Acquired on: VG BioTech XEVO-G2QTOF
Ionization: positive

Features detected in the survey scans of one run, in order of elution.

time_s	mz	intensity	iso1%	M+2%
689	591.384	2.8e2	-	-
689	503.333	2.9e2	-	-
690	339.346	2.7e2	-	-
690	139.914	2.8e2	-	-
690	406.332	3.0e2	-	-
690	187.126	2.8e2	-	-
690	136.021	3.2e2	-	-
690	130.160	2.9e2	-	-
690	112.087	4.6e2	-	-
690	171.152	3.5e2	-	-
690	289.143	4.8e2	-	-
690	182.192	3.7e2	-	-
691	233.080	4.8e2	-	-
691	359.241	3.4e2	-	-
691	689.246	5.3e2	-	-
691	368.297	2.8e2	-	-
691	503.332	2.7e2	53	-
691	630.277	5.8e2	-	-
691	104.108	3.4e2	-	-
691	368.305	3.2e2	-	-
691	677.232	2.8e2	-	-
692	610.313	6.3e2	-	-
692	1212.559	3.3e2	-	-
692	605.275	3.7e2	-	-
692	657.290	3.2e2	-	-
692	274.139	3.2e2	45	-
692	695.274	3.1e2	-	-
692	641.289	2.8e2	-	-
692	660.238	2.7e2	-	-
692	1253.510	3.8e2	55	-
692	671.265	3.5e2	-	-
692	689.236	3.4e2	-	-
692	701.282	3.0e2	-	-
692	621.271	5.9e2	-	-
692	694.234	2.7e2	-	-
692	640.300	3.2e2	-	-
692	693.237	5.9e2	-	-
692	652.305	2.8e2	-	-
693	233.077	3.1e2	-	-
693	215.127	4.4e2	-	-
